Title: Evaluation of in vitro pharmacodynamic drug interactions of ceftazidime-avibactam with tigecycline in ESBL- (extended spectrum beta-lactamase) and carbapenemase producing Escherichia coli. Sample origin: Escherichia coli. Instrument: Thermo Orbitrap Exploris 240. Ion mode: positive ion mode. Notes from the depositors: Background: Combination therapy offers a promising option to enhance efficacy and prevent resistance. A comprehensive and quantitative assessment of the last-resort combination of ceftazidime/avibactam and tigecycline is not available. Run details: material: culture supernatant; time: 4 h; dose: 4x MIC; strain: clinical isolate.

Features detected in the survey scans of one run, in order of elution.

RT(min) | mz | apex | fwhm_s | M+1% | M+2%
0.93 | 312.1916 | 5.0e5 | 24 | - | -
0.95 | 479.2972 | 2.3e6 | 12 | 26 | -
0.95 | 213.1232 | 1.3e6 | 17 | - | -
0.95 | 151.1228 | 9.9e5 | 17 | - | -
0.95 | 360.1915 | 9.0e5 | 17 | - | -
0.95 | 380.1581 | 8.3e5 | 6 | - | -
0.95 | 328.1866 | 7.6e5 | 8 | - | -
0.95 | 165.1384 | 6.0e5 | 11 | - | -
0.95 | 526.3230 | 5.7e5 | 7 | - | -
0.95 | 431.2498 | 5.3e5 | 11 | - | -
0.96 | 166.0861 | 5.0e6 | 21 | - | -
0.96 | 150.0582 | 3.3e6 | 34 | - | -
0.96 | 255.1701 | 3.2e6 | 11 | 15 | -
0.96 | 376.1864 | 2.6e6 | 6 | 20 | -
0.96 | 584.3283 | 1.6e6 | 5 | - | -
0.96 | 259.1650 | 1.5e6 | 11 | - | -
0.96 | 340.1866 | 1.2e6 | 7 | - | -
0.96 | 360.1585 | 1.0e6 | 7 | - | -
0.96 | 321.1807 | 9.2e5 | 10 | 25 | -
0.96 | 225.1233 | 8.7e5 | 20 | - | -
0.96 | 201.1232 | 8.3e5 | 22 | - | -
0.96 | 414.2346 | 6.3e5 | 16 | - | -
0.98 | 243.1338 | 3.9e6 | 18 | 13 | -
0.98 | 485.2604 | 2.1e6 | 4 | - | -
0.98 | 178.0684 | 9.7e5 | 7 | - | -
0.98 | 468.2452 | 5.5e5 | 7 | - | -
0.98 | 397.2443 | 5.4e5 | 17 | - | -
0.98 | 355.1496 | 5.2e5 | 10 | - | -
1.00 | 366.2360 | 5.3e6 | 10 | 19 | -
1.00 | 683.4694 | 3.2e6 | 6 | 46 | -
1.00 | 471.2447 | 2.7e6 | 6 | - | -
1.00 | 199.1803 | 2.3e6 | 7 | - | -
1.00 | 709.4827 | 2.0e6 | 6 | 34 | -
1.00 | 261.1230 | 1.7e6 | 13 | - | -
1.00 | 783.5407 | 1.3e6 | 5 | - | -
1.00 | 346.2607 | 1.1e6 | 6 | - | -
1.00 | 247.1110 | 1.1e6 | 9 | - | -
1.00 | 412.2230 | 9.3e5 | 7 | - | -
1.00 | 449.2732 | 8.9e5 | 8 | - | -
1.00 | 183.1126 | 8.4e5 | 16 | - | -
1.00 | 169.0970 | 6.6e5 | 20 | - | -
1.00 | 585.4328 | 6.2e5 | 7 | - | -
1.00 | 200.1836 | 6.0e5 | 4 | - | -
1.00 | 675.4643 | 5.7e5 | 7 | - | -
1.01 | 669.4536 | 6.2e6 | 5 | 35 | -
1.01 | 588.4324 | 4.2e6 | 5 | 36 | -
1.01 | 510.3281 | 4.2e6 | 6 | 29 | -
1.01 | 332.2177 | 3.7e6 | 19 | - | -
1.01 | 659.4697 | 3.4e6 | 12 | 38 | 12
1.01 | 382.2100 | 3.1e6 | 10 | 19 | 8
1.01 | 289.1543 | 3.0e6 | 18 | 21 | -
1.01 | 586.3803 | 2.7e6 | 8 | 29 | -
1.01 | 376.2227 | 2.5e6 | 7 | - | -
1.01 | 181.0970 | 2.5e6 | 25 | 13 | 75
1.01 | 461.2731 | 2.1e6 | 12 | 26 | -
1.01 | 364.2202 | 1.7e6 | 10 | - | -
1.01 | 754.5062 | 1.4e6 | 7 | 47 | -
1.01 | 441.2973 | 1.4e6 | 6 | - | -
1.01 | 572.4010 | 1.3e6 | 15 | - | -
1.01 | 707.4667 | 1.2e6 | 5 | 44 | -
1.01 | 316.1289 | 1.2e6 | 7 | - | -
1.01 | 185.1647 | 1.1e6 | 12 | - | -
1.01 | 780.5217 | 1.1e6 | 6 | - | -
1.01 | 380.1942 | 9.9e5 | 10 | - | -
1.01 | 408.2490 | 9.2e5 | 16 | - | -
1.01 | 295.1108 | 9.1e5 | 5 | - | -
1.01 | 477.2469 | 9.0e5 | 12 | 25 | -
1.01 | 588.3418 | 8.5e5 | 5 | - | -
1.01 | 548.2834 | 8.4e5 | 9 | - | -
1.01 | 445.3017 | 8.2e5 | 6 | 38 | -
1.01 | 620.3645 | 7.9e5 | 7 | - | -
1.01 | 211.1076 | 7.8e5 | 25 | - | -
1.01 | 740.4907 | 7.1e5 | 8 | - | -
1.01 | 385.1968 | 6.4e5 | 7 | - | -
1.01 | 586.3260 | 6.3e5 | 5 | - | -
1.01 | 465.2466 | 6.2e5 | 5 | - | -
1.01 | 719.4692 | 5.8e5 | 4 | - | -
1.01 | 169.1333 | 5.7e5 | 6 | - | -
1.01 | 201.1596 | 5.7e5 | 5 | - | -
1.01 | 691.4359 | 5.4e5 | 6 | - | -
1.01 | 300.1551 | 5.4e5 | 8 | - | -
1.01 | 329.2200 | 5.1e5 | 14 | - | -
1.01 | 441.2341 | 5.0e5 | 13 | - | -
1.03 | 242.1862 | 4.1e6 | 20 | - | -
1.03 | 657.4539 | 3.8e6 | 10 | 29 | -
1.03 | 199.1076 | 3.8e6 | 23 | 10 | -
1.03 | 655.4380 | 3.6e6 | 6 | 35 | -
1.03 | 326.2072 | 3.4e6 | 21 | 17 | 12
1.03 | 330.2384 | 2.6e6 | 6 | 17 | -
1.03 | 394.2333 | 2.5e6 | 14 | 22 | -
1.03 | 360.2126 | 2.5e6 | 13 | 15 | -
1.03 | 318.2020 | 2.1e6 | 14 | 14 | -
1.03 | 350.2046 | 2.0e6 | 15 | 16 | -
1.03 | 489.2736 | 1.7e6 | 5 | - | -
1.03 | 693.4511 | 1.3e6 | 6 | 38 | -
1.03 | 532.3098 | 1.3e6 | 8 | 28 | -
1.03 | 681.4513 | 1.1e6 | 12 | 35 | -
1.03 | 766.5059 | 9.3e5 | 6 | - | -
1.03 | 74.0599 | 7.8e5 | 44 | - | -
1.03 | 378.2134 | 7.5e5 | 16 | - | -
1.03 | 246.1826 | 7.2e5 | 10 | - | -
1.03 | 622.4166 | 6.4e5 | 5 | - | -
1.03 | 337.2231 | 6.0e5 | 17 | - | -
1.03 | 435.2579 | 5.1e5 | 18 | - | -
1.04 | 643.4380 | 3.0e6 | 9 | 37 | -
1.04 | 199.1440 | 2.4e6 | 18 | 12 | -
1.04 | 560.4010 | 1.8e6 | 9 | - | -
1.04 | 350.1742 | 1.5e6 | 19 | 14 | -
1.04 | 366.1787 | 1.2e6 | 18 | - | -
1.04 | 171.1491 | 1.0e6 | 19 | - | -
1.04 | 179.1177 | 5.0e5 | 9 | - | -
1.06 | 314.2072 | 3.7e6 | 20 | 23 | -
1.06 | 336.1916 | 1.2e6 | 21 | - | -
1.06 | 641.4222 | 5.7e5 | 15 | - | -
1.06 | 629.4225 | 5.2e5 | 13 | - | -
1.07 | 245.1889 | 1.4e6 | 7 | - | -
1.07 | 263.1424 | 7.7e5 | 15 | - | -
1.07 | 631.4381 | 7.6e5 | 10 | 36 | -
1.07 | 302.2071 | 5.1e5 | 19 | - | -
1.10 | 243.1894 | 5.1e5 | 18 | - | -
1.14 | 544.3700 | 7.1e5 | 13 | - | -
1.14 | 88.1119 | 6.3e5 | 31 | - | -
1.20 | 155.0814 | 1.6e6 | 21 | 10 | -
1.20 | 594.3970 | 5.7e5 | 26 | - | -
1.21 | 150.0581 | 2.4e6 | 6 | 8 | -
1.21 | 147.1127 | 8.0e5 | 124 | - | -
1.40 | 305.3029 | 8.1e5 | 29 | - | -
1.41 | 252.1474 | 8.7e5 | 19 | - | -
1.43 | 354.2385 | 8.5e5 | 5 | - | -
1.44 | 315.2276 | 7.1e5 | 5 | - | -
1.44 | 341.2068 | 5.3e5 | 5 | - | -
1.46 | 340.2228 | 4.4e6 | 5 | 20 | -
1.46 | 370.2699 | 2.5e6 | 5 | 21 | -
1.46 | 380.2542 | 5.6e5 | 5 | - | -
1.47 | 304.2996 | 3.3e6 | 30 | - | -
1.47 | 297.2170 | 1.4e6 | 5 | - | -
1.47 | 327.1912 | 9.2e5 | 6 | - | -
1.49 | 154.0861 | 4.1e6 | 18 | 10 | -
1.49 | 301.2119 | 2.7e6 | 6 | 15 | -
1.49 | 400.2803 | 7.0e5 | 5 | - | -
1.49 | 359.2174 | 6.4e5 | 4 | - | -
1.50 | 172.0967 | 6.7e5 | 40 | - | -
1.52 | 356.2541 | 3.5e6 | 4 | - | -
1.52 | 181.0970 | 3.1e6 | 5 | 10 | -
1.52 | 195.1127 | 1.9e6 | 5 | 10 | -
1.52 | 365.1856 | 1.8e6 | 4 | - | -
1.52 | 467.3223 | 1.5e6 | 5 | 29 | -
1.52 | 239.1489 | 5.9e5 | 6 | - | -
1.52 | 386.2648 | 5.8e5 | 4 | - | -
1.53 | 144.1017 | 5.0e6 | 4 | - | -
1.53 | 368.2540 | 4.7e6 | 4 | 22 | -
1.53 | 287.1962 | 3.8e6 | 5 | 13 | -
1.53 | 331.2013 | 3.8e6 | 4 | 20 | -
1.53 | 325.1754 | 2.0e6 | 5 | - | -
1.53 | 357.2016 | 9.4e5 | 4 | - | -
1.53 | 335.1962 | 8.2e5 | 6 | - | -
1.53 | 112.1119 | 7.9e5 | 4 | - | -
1.55 | 191.1541 | 4.4e6 | 4 | - | -
1.55 | 453.3068 | 1.6e6 | 5 | 19 | -
1.55 | 312.1915 | 1.5e6 | 5 | - | -
1.55 | 311.1598 | 1.5e6 | 5 | - | -
1.55 | 363.2275 | 1.4e6 | 5 | - | -
1.55 | 294.1809 | 1.3e6 | 5 | - | -
1.55 | 339.1702 | 1.0e6 | 4 | - | -
1.55 | 181.1334 | 1.0e6 | 4 | - | -
1.55 | 349.2118 | 9.9e5 | 5 | - | -
1.55 | 397.2119 | 8.8e5 | 4 | - | -
1.55 | 372.2488 | 8.4e5 | 4 | - | -
1.55 | 343.1860 | 7.7e5 | 3 | - | -
1.55 | 393.2018 | 6.2e5 | 5 | - | -
1.55 | 384.2489 | 6.2e5 | 5 | - | -
1.57 | 192.1017 | 6.2e6 | 4 | - | -
1.57 | 261.1230 | 3.9e6 | 4 | - | -
1.57 | 213.1232 | 3.6e6 | 4 | - | -
1.57 | 243.1701 | 2.9e6 | 4 | - | -
1.57 | 177.1384 | 2.6e6 | 4 | - | -
1.57 | 288.2893 | 2.1e6 | 4 | - | -
1.57 | 323.1420 | 2.1e6 | 4 | - | -
1.57 | 202.0861 | 2.1e6 | 3 | - | -
1.57 | 273.1806 | 1.8e6 | 4 | - | -
1.57 | 370.2333 | 1.4e6 | 4 | - | -
1.57 | 321.1805 | 1.4e6 | 5 | - | -
1.57 | 239.1389 | 1.3e6 | 9 | - | -
1.57 | 187.1228 | 1.2e6 | 3 | - | -
1.57 | 359.1600 | 1.1e6 | 4 | - | -
1.57 | 251.1752 | 8.5e5 | 3 | - | -
1.57 | 402.2384 | 8.3e5 | 5 | - | -
1.57 | 167.0813 | 7.9e5 | 4 | - | -
1.57 | 277.1543 | 6.8e5 | 5 | - | -
1.57 | 392.2152 | 5.9e5 | 3 | - | -
1.57 | 614.4115 | 5.7e5 | 7 | - | -
1.57 | 369.2164 | 5.3e5 | 5 | - | -
1.57 | 346.1797 | 5.1e5 | 6 | - | -
1.58 | 151.1228 | 6.5e6 | 5 | - | -
1.58 | 230.2477 | 2.1e6 | 5 | 13 | -
1.58 | 163.1228 | 1.4e6 | 5 | - | -
1.60 | 86.0599 | 6.3e5 | 6 | - | -
1.61 | 243.1490 | 1.8e6 | 6 | 14 | -
1.61 | 171.1126 | 8.5e5 | 6 | - | -
1.63 | 603.3592 | 1.7e6 | 4 | 34 | -
1.63 | 381.1628 | 1.1e6 | 5 | - | -
1.63 | 397.1368 | 7.9e5 | 5 | - | -
1.63 | 170.1174 | 6.3e5 | 5 | - | -
1.63 | 686.3966 | 5.1e5 | 7 | 27 | -
1.64 | 271.1650 | 3.8e6 | 6 | 14 | -
1.64 | 120.0654 | 2.0e6 | 241 | - | -
1.64 | 280.1653 | 1.4e6 | 8 | 18 | -
1.64 | 341.1704 | 8.4e5 | 5 | - | -
1.64 | 140.0704 | 7.1e5 | 8 | - | -
1.66 | 257.1494 | 4.7e6 | 6 | 13 | -
1.66 | 340.2228 | 4.5e6 | 4 | - | -
1.66 | 243.1702 | 2.4e6 | 4 | - | -
1.66 | 416.2388 | 2.4e6 | 6 | - | -
1.66 | 329.2069 | 2.1e6 | 4 | - | -
1.66 | 359.2173 | 1.4e6 | 4 | - | -
1.66 | 279.1318 | 9.2e5 | 5 | - | -
1.66 | 169.0970 | 8.0e5 | 8 | - | -
1.66 | 589.3793 | 7.2e5 | 6 | - | -
1.66 | 297.1805 | 5.8e5 | 5 | - | -
1.67 | 552.3387 | 6.5e6 | 4 | - | -
1.67 | 344.2178 | 5.3e6 | 4 | - | -
1.67 | 343.1863 | 4.9e6 | 3 | - | -
1.67 | 315.1912 | 4.2e6 | 4 | - | -
1.67 | 402.2233 | 2.6e6 | 5 | - | -
1.67 | 414.2598 | 2.4e6 | 4 | - | -
1.67 | 293.1488 | 2.1e6 | 5 | - | -
1.67 | 305.1490 | 2.1e6 | 3 | - | -
1.67 | 402.2384 | 1.9e6 | 3 | - | -
1.67 | 349.1755 | 1.8e6 | 3 | - | -
1.67 | 313.1755 | 1.6e6 | 5 | - | -
1.67 | 400.2440 | 1.5e6 | 4 | - | -
1.67 | 411.2600 | 1.5e6 | 4 | - | -
1.67 | 323.1598 | 1.4e6 | 4 | - | -
1.67 | 319.1648 | 1.4e6 | 3 | - | -
1.67 | 420.2490 | 1.4e6 | 4 | - | -
1.67 | 596.3646 | 1.3e6 | 3 | - | -
1.67 | 285.1806 | 1.2e6 | 5 | - | -
1.67 | 406.2334 | 1.1e6 | 4 | - | -
1.67 | 214.1072 | 1.1e6 | 3 | - | -
1.67 | 228.1228 | 1.0e6 | 4 | - | -
1.67 | 327.1912 | 9.6e5 | 3 | - | -
1.67 | 331.1861 | 9.3e5 | 6 | - | -
1.67 | 372.1912 | 9.1e5 | 4 | - | -
1.67 | 501.2914 | 8.7e5 | 6 | - | -
1.67 | 430.2545 | 8.4e5 | 4 | - | -
1.67 | 354.2019 | 8.1e5 | 4 | - | -
1.67 | 442.2546 | 8.1e5 | 4 | - | -
1.67 | 386.2070 | 8.1e5 | 5 | - | -
1.67 | 398.2281 | 7.4e5 | 3 | - | -
1.67 | 322.1762 | 6.6e5 | 6 | - | -
1.67 | 456.2700 | 6.4e5 | 4 | - | -
1.67 | 441.2704 | 5.5e5 | 3 | - | -
1.69 | 324.1915 | 6.0e6 | 4 | - | -
1.69 | 183.0915 | 5.7e6 | 4 | - | -
1.69 | 386.2283 | 5.4e6 | 4 | - | -
1.69 | 247.1110 | 5.1e6 | 4 | - | -
1.69 | 291.1336 | 4.9e6 | 4 | - | -
1.69 | 72.0806 | 4.8e6 | 6 | - | -
1.69 | 328.1865 | 4.7e6 | 5 | - | -
1.69 | 261.0902 | 4.4e6 | 4 | - | -
1.69 | 295.1108 | 3.9e6 | 3 | - | -
1.69 | 485.2599 | 3.8e6 | 4 | - | -
1.69 | 211.1076 | 3.6e6 | 5 | - | -
1.69 | 298.1183 | 3.0e6 | 6 | - | -
1.69 | 327.1336 | 2.9e6 | 3 | - | -
1.69 | 618.3125 | 2.7e6 | 3 | - | -
1.69 | 183.1126 | 2.7e6 | 5 | - | -
1.69 | 244.1371 | 2.6e6 | 4 | - | -
1.69 | 242.1497 | 2.3e6 | 3 | - | -
1.69 | 457.2653 | 2.3e6 | 3 | - | -
1.69 | 602.2843 | 2.3e6 | 3 | - | -
1.69 | 301.1755 | 2.2e6 | 4 | - | -
1.69 | 424.2440 | 2.2e6 | 4 | - | -
1.69 | 158.1174 | 2.2e6 | 5 | - | -
1.69 | 208.0966 | 2.1e6 | 4 | - | -
1.69 | 338.2071 | 2.1e6 | 4 | - | -
1.69 | 365.1703 | 2.0e6 | 4 | - | -
1.69 | 378.1480 | 1.8e6 | 4 | - | -
1.69 | 371.2286 | 1.7e6 | 4 | - | -
1.69 | 326.1708 | 1.6e6 | 5 | - | -
1.69 | 189.1021 | 1.6e6 | 6 | - | -
1.69 | 372.2127 | 1.5e6 | 5 | - | -
1.69 | 699.4640 | 1.5e6 | 5 | - | -
1.69 | 377.1704 | 1.5e6 | 4 | - | -
1.69 | 364.1842 | 1.5e6 | 5 | - | -
1.69 | 570.3488 | 1.5e6 | 5 | - | -
1.69 | 468.2336 | 1.5e6 | 4 | - | -
1.69 | 172.0967 | 1.5e6 | 5 | - | -
1.69 | 570.3129 | 1.5e6 | 4 | - | -
1.69 | 200.1109 | 1.3e6 | 7 | - | -
1.69 | 329.1704 | 1.3e6 | 20 | - | -
1.69 | 228.1341 | 1.3e6 | 7 | - | -
1.69 | 287.1599 | 1.3e6 | 5 | - | -
1.69 | 167.0813 | 1.3e6 | 6 | - | -
1.69 | 404.2179 | 1.3e6 | 4 | - | -
1.69 | 157.0970 | 1.2e6 | 3 | - | -
1.69 | 337.1756 | 1.1e6 | 4 | - | -
1.69 | 233.0952 | 1.1e6 | 5 | - | -
1.69 | 408.2126 | 1.1e6 | 7 | - | -
1.69 | 385.2443 | 1.1e6 | 5 | - | -
1.69 | 380.1580 | 1.1e6 | 4 | - | -
1.69 | 215.1177 | 1.1e6 | 6 | - | -
1.69 | 399.2237 | 1.1e6 | 3 | - | -
1.69 | 311.1387 | 1.1e6 | 3 | - | -
1.69 | 556.3332 | 1.0e6 | 5 | - | -
1.69 | 519.2448 | 9.7e5 | 3 | - | -
1.69 | 212.0917 | 9.0e5 | 3 | - | -
1.69 | 325.1756 | 8.8e5 | 4 | - | -
1.69 | 249.1231 | 7.9e5 | 5 | - | -
1.69 | 223.1074 | 7.7e5 | 7 | - | -
1.69 | 450.2232 | 7.7e5 | 4 | - | -
1.69 | 143.0814 | 7.6e5 | 4 | - | -
1.69 | 182.0810 | 7.5e5 | 16 | - | -
1.69 | 228.4171 | 7.5e5 | 10 | - | -
1.69 | 347.1602 | 7.5e5 | 5 | - | -
1.69 | 129.1020 | 7.4e5 | 6 | - | -
1.69 | 496.2758 | 7.2e5 | 6 | - | -
1.69 | 308.1603 | 7.1e5 | 3 | - | -
1.69 | 323.1962 | 7.1e5 | 4 | - | -
1.69 | 468.2809 | 6.8e5 | 5 | - | -
1.69 | 471.2807 | 6.7e5 | 5 | - | -
1.69 | 254.1498 | 6.6e5 | 6 | - | -
1.69 | 299.1599 | 6.6e5 | 6 | - | -
1.69 | 317.1492 | 6.3e5 | 4 | - | -
1.69 | 478.2540 | 5.9e5 | 6 | - | -
1.69 | 84.0434 | 5.6e5 | 6 | - | -
1.69 | 142.0861 | 5.4e5 | 19 | - | -
1.69 | 195.1490 | 5.4e5 | 7 | - | -
1.69 | 269.1493 | 5.2e5 | 3 | - | -
1.69 | 384.2125 | 5.1e5 | 4 | - | -
1.70 | 412.2229 | 6.2e6 | 4 | 32 | -
1.70 | 620.3646 | 4.2e6 | 4 | - | -
1.70 | 229.1181 | 2.7e6 | 13 | - | -
1.70 | 290.1133 | 2.6e6 | 4 | - | -
1.70 | 201.1232 | 2.6e6 | 5 | - | -
1.70 | 683.4329 | 2.5e6 | 4 | 33 | -
1.70 | 685.4486 | 2.2e6 | 4 | - | -
1.70 | 572.3649 | 2.1e6 | 6 | 24 | -
1.70 | 669.4172 | 2.0e6 | 6 | 48 | -
1.70 | 455.3223 | 1.8e6 | 4 | - | -
1.70 | 600.3961 | 1.8e6 | 5 | 29 | -
1.70 | 126.0548 | 1.7e6 | 4 | - | -
1.70 | 782.5012 | 1.6e6 | 4 | - | -
1.70 | 452.2768 | 1.5e6 | 6 | - | -
1.70 | 235.1076 | 1.4e6 | 4 | - | -
1.70 | 215.1752 | 1.4e6 | 3 | - | -
1.70 | 60.0443 | 1.3e6 | 11 | - | -
1.70 | 618.3511 | 1.1e6 | 4 | - | -
1.70 | 187.1075 | 9.9e5 | 6 | - | -
1.70 | 657.4173 | 8.6e5 | 7 | - | -
1.70 | 592.3449 | 8.4e5 | 4 | - | -
1.70 | 249.1596 | 8.0e5 | 5 | - | -
1.70 | 443.2498 | 7.5e5 | 33 | - | -
1.70 | 337.2231 | 6.3e5 | 10 | - | -
1.72 | 185.0919 | 5.6e6 | 5 | - | -
1.72 | 489.2736 | 3.9e6 | 5 | 24 | -
1.72 | 443.3224 | 2.1e6 | 4 | - | -
1.72 | 552.3749 | 1.7e6 | 5 | - | -
1.72 | 482.2968 | 1.1e6 | 6 | - | -
1.74 | 227.1025 | 4.0e6 | 7 | 15 | -
1.74 | 686.4884 | 1.5e6 | 4 | - | -
1.74 | 369.1654 | 1.0e6 | 20 | - | -
1.74 | 303.1547 | 9.7e5 | 4 | - | -
1.74 | 169.1334 | 9.6e5 | 4 | - | -
1.74 | 785.5564 | 9.1e5 | 7 | - | -
1.74 | 111.0915 | 7.0e5 | 7 | - | -
1.75 | 406.1970 | 4.5e6 | 7 | 23 | -
1.75 | 382.1395 | 3.1e6 | 6 | 26 | -
1.75 | 209.0919 | 2.5e6 | 7 | - | -
1.75 | 650.3749 | 9.6e5 | 6 | - | -
1.75 | 364.1288 | 9.4e5 | 5 | - | -
1.75 | 783.5406 | 9.2e5 | 19 | - | -
1.75 | 150.0772 | 8.0e5 | 4 | - | -
1.75 | 263.1497 | 5.8e5 | 7 | - | -
1.75 | 626.3174 | 5.2e5 | 4 | - | -
1.77 | 195.1127 | 1.4e6 | 42 | - | -
1.77 | 881.6054 | 1.2e6 | 7 | 51 | -
1.77 | 655.4378 | 1.1e6 | 13 | 37 | -
1.77 | 220.1178 | 7.0e5 | 8 | - | -
1.77 | 360.1952 | 5.3e5 | 7 | - | -
1.77 | 123.0915 | 5.2e5 | 10 | - | -
1.78 | 290.1133 | 2.4e6 | 4 | - | -
1.78 | 768.5216 | 2.2e6 | 13 | - | -
1.78 | 351.1549 | 7.6e5 | 6 | - | -
1.78 | 129.0657 | 6.6e5 | 5 | - | -
1.78 | 330.2290 | 6.4e5 | 18 | - | -
1.80 | 385.1967 | 5.1e6 | 17 | 22 | -
1.80 | 459.2598 | 1.3e6 | 42 | - | -
1.80 | 629.3742 | 9.6e5 | 10 | - | -
1.80 | 156.1130 | 6.6e5 | 6 | - | -
1.80 | 573.3485 | 5.8e5 | 9 | - | -
1.80 | 383.2287 | 5.3e5 | 13 | - | -
1.81 | 247.1929 | 9.5e5 | 10 | - | -
1.81 | 158.0810 | 5.7e5 | 6 | - | -
1.81 | 176.0915 | 5.2e5 | 8 | - | -
1.83 | 360.1585 | 5.1e6 | 8 | 19 | -
1.83 | 604.3366 | 1.9e6 | 7 | 26 | -
1.83 | 120.0806 | 1.7e6 | 6 | - | -
1.83 | 227.0814 | 1.6e6 | 6 | - | -
1.83 | 516.3387 | 8.7e5 | 11 | - | -
